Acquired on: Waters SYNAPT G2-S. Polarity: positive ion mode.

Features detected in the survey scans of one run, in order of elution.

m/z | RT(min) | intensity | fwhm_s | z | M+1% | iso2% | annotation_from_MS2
725.230 | 0.99 | 1.6e3 | 32 | - | - | - |
721.504 | 1.18 | 5.7e5 | 13 | 1 | 45 | 10 |
663.451 | 1.18 | 4.7e5 | 13 | 1 | 42 | 9 |
327.078 | 1.18 | 7.9e4 | 13 | - | - | - |
701.407 | 1.18 | 6.5e4 | 13 | - | - | - |
607.389 | 1.18 | 3.0e4 | 13 | - | - | - |
430.242 | 1.24 | 2.0e5 | 12 | - | - | - |
434.310 | 1.24 | 9.6e3 | 20 | - | - | - |
533.346 | 1.24 | 9.2e3 | 17 | - | - | - |
269.226 | 1.24 | 7.6e3 | 12 | - | - | - |
251.047 | 1.24 | 7.6e3 | 20 | - | - | - |
267.211 | 1.24 | 5.8e3 | 17 | - | - | - |
399.249 | 1.24 | 4.6e3 | 20 | - | - | - |
175.148 | 1.24 | 3.7e3 | 17 | - | - | - |
109.101 | 1.24 | 3.2e3 | 24 | - | - | - |
848.767 | 1.24 | 2.5e3 | 17 | - | - | - |
141.070 | 1.24 | 2.3e3 | 21 | - | - | - |
109.065 | 1.24 | 2.0e3 | 17 | - | - | - |
385.273 | 1.32 | 1.9e5 | 13 | - | - | - |
119.086 | 1.32 | 3.8e4 | 22 | - | - | - |
300.217 | 1.32 | 1.6e4 | 13 | - | - | - |
195.122 | 1.32 | 8.1e3 | 22 | - | - | - |
301.217 | 1.32 | 7.4e3 | 17 | - | - | - |
133.086 | 1.32 | 7.2e3 | 22 | - | - | - |
479.276 | 1.32 | 6.9e3 | 13 | - | - | - |
239.148 | 1.32 | 6.6e3 | 22 | - | - | - |
133.064 | 1.32 | 4.3e3 | 21 | - | - | - |
145.101 | 1.32 | 4.0e3 | 17 | - | - | - |
473.321 | 1.32 | 3.7e3 | 21 | - | - | - |
768.535 | 1.32 | 3.4e3 | 13 | - | - | - |
283.174 | 1.32 | 3.3e3 | 22 | - | - | - |
105.070 | 1.32 | 3.0e3 | 17 | - | - | - |
128.062 | 1.32 | 2.8e3 | 21 | - | - | - |
118.065 | 1.32 | 2.8e3 | 29 | - | - | - |
102.091 | 1.32 | 2.7e3 | 25 | - | - | - |
107.086 | 1.32 | 2.6e3 | 13 | - | - | - |
263.165 | 1.32 | 2.5e3 | 13 | - | - | - |
115.054 | 1.32 | 1.9e3 | 21 | - | - | - |
484.383 | 1.38 | 4.9e4 | 13 | 1 | 22 | - |
621.394 | 1.38 | 3.4e3 | 22 | - | - | - |
327.199 | 1.38 | 1.5e3 | 26 | - | - | - |
748.537 | 1.47 | 1.5e4 | 12 | - | - | - |
489.318 | 1.47 | 7.0e3 | 29 | - | - | - |
770.470 | 1.47 | 6.7e3 | 12 | - | - | - |
806.567 | 1.67 | 5.5e6 | 14 | 1 | 51 | 29 | C46H80NO8P [M+H]+
804.550 | 1.67 | 5.9e5 | 14 | 1 | 47 | - |
810.595 | 1.67 | 4.4e5 | 14 | 1 | 36 | 14 |
844.523 | 1.67 | 1.7e5 | 26 | 1 | 45 | - |
820.524 | 1.67 | 1.1e5 | 35 | 1 | 44 | - |
802.535 | 1.67 | 2.8e4 | 23 | - | - | - |
794.564 | 1.67 | 2.7e4 | 23 | - | - | - |
818.507 | 1.67 | 2.5e4 | 18 | 1 | 48 | - |
820.584 | 1.67 | 1.8e4 | 14 | - | - | - |
842.506 | 1.67 | 1.6e4 | 18 | 1 | 49 | - |
840.619 | 1.67 | 1.1e4 | 18 | - | - | - |
415.035 | 1.67 | 1.8e3 | 159 | - | - | - |
782.567 | 1.73 | 3.4e6 | 14 | 1 | 45 | - |
784.580 | 1.73 | 1.6e6 | 14 | 1 | 38 | - |
780.551 | 1.73 | 1.1e6 | 14 | 1 | 44 | - |
786.595 | 1.73 | 6.5e5 | 14 | 1 | 36 | - |
838.556 | 1.73 | 2.2e5 | 14 | 1 | 45 | - |
764.519 | 1.73 | 1.3e5 | 18 | - | - | - |
778.535 | 1.73 | 9.4e4 | 18 | 1 | 43 | - |
766.533 | 1.73 | 6.5e4 | 25 | - | - | - |
816.569 | 1.73 | 5.7e4 | 13 | 1 | 41 | 39 |
768.550 | 1.73 | 5.4e4 | 18 | - | - | - |
797.528 | 1.73 | 5.3e4 | 18 | 1 | 51 | 17 |
792.550 | 1.73 | 4.9e4 | 18 | 1 | 40 | - |
815.560 | 1.73 | 4.8e4 | 18 | - | - | - |
824.567 | 1.73 | 4.6e4 | 26 | 1 | 40 | - |
848.565 | 1.73 | 3.1e4 | 13 | 1 | 44 | - |
730.535 | 1.73 | 2.5e4 | 17 | - | - | - |
744.550 | 1.73 | 2.4e4 | 21 | - | - | - |
623.501 | 1.73 | 2.2e4 | 18 | 1 | 42 | - |
755.538 | 1.73 | 2.0e4 | 30 | - | - | - |
740.520 | 1.73 | 2.0e4 | 13 | - | - | - |
794.507 | 1.73 | 1.8e4 | 18 | 1 | 50 | - |
762.504 | 1.73 | 1.7e4 | 21 | - | - | - |
836.539 | 1.73 | 1.6e4 | 18 | 1 | 47 | - |
125.000 | 1.73 | 1.5e4 | 18 | - | - | - |
843.589 | 1.73 | 1.5e4 | 23 | - | - | - |
746.564 | 1.73 | 1.3e4 | 18 | - | - | - |
825.535 | 1.73 | 2.5e3 | 30 | - | - | - |
828.492 | 1.73 | 1.9e3 | 42 | - | - | - |
496.338 | 1.82 | 3.3e6 | 14 | - | - | - | LPC 16:0, C24H50NO7P [M+H]+
184.073 | 1.82 | 4.7e5 | 17 | 1 | 5 | - |
791.560 | 1.82 | 1.1e5 | 26 | - | - | - |
409.183 | 1.82 | 1.0e5 | 23 | - | - | - |
464.281 | 1.82 | 8.4e4 | 23 | - | - | - |
846.545 | 1.82 | 6.6e4 | 21 | - | - | - |
385.273 | 1.82 | 5.8e4 | 17 | 1 | 25 | - |
627.532 | 1.82 | 4.6e4 | 17 | - | - | - |
773.549 | 1.82 | 4.2e4 | 18 | - | - | - |
830.515 | 1.82 | 2.6e4 | 17 | 1 | 37 | - |
599.501 | 1.82 | 2.4e4 | 17 | - | - | - |
625.515 | 1.82 | 2.1e4 | 17 | - | - | - |
812.539 | 1.82 | 1.9e4 | 18 | 1 | 51 | - |
337.273 | 1.82 | 1.7e4 | 26 | - | - | - |
637.388 | 1.82 | 1.7e4 | 23 | - | - | - |
339.289 | 1.82 | 1.6e4 | 17 | - | - | - |
